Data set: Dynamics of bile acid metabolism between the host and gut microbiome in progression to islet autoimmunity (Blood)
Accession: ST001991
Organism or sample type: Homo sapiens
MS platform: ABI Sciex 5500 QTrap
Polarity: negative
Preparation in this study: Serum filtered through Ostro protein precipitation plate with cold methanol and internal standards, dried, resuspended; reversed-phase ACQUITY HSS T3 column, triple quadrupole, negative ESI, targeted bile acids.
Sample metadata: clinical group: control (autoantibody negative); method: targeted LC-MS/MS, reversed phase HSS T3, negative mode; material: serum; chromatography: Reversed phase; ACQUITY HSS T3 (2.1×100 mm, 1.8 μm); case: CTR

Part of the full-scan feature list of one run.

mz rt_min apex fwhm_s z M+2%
106.904 3.41 4.1e1 10 - -
106.900 3.65 2.7e1 9 - -
106.900 3.71 2.7e1 9 - -
106.902 3.74 4.8e1 5 - -
106.904 3.83 4.1e1 6 - -
106.902 3.95 4.8e1 4 - -
106.904 4.01 5.1e1 10 - -
106.905 4.15 5.1e1 5 - -
106.900 4.35 3.6e1 5 - -
106.904 4.43 3.9e1 6 - -
80.002 4.46 1.0e2 6 - -
80.002 4.60 1.0e2 5 - -
74.003 4.63 3.9e1 5 - -
106.901 4.76 5.1e1 4 - -
80.003 5.00 5.1e1 5 - -
80.003 5.20 8.8e1 4 - -
106.907 5.27 3.7e1 6 - -
74.006 5.30 8.8e1 5 - -
74.006 5.39 8.8e1 4 - -
106.900 5.42 4.9e1 11 - -
74.007 5.47 4.9e1 11 - -
80.003 5.60 1.0e2 11 - -
74.008 5.62 4.9e1 12 - -
74.006 5.74 5.0e1 8 - -
80.002 5.78 8.3e1 9 - -
74.008 5.85 4.8e1 9 - -
106.907 5.96 9.7e1 7 - -
80.004 6.50 1.3e2 5 - -
331.200 6.65 2.9e1 9 - -
74.012 6.82 9.1e1 5 - -
74.011 6.83 9.8e1 4 - -
74.010 6.83 8.1e1 6 - -
80.005 7.29 4.8e1 5 - -
387.201 7.61 8.9e2 3 - -
387.200 7.61 1.3e2 5 - -
80.005 7.63 2.2e2 5 - -
74.003 7.74 1.0e2 3 - -
80.005 7.94 7.7e1 11 - -
371.200 8.03 5.2e1 13 - -
123.100 8.09 1.8e2 6 - -
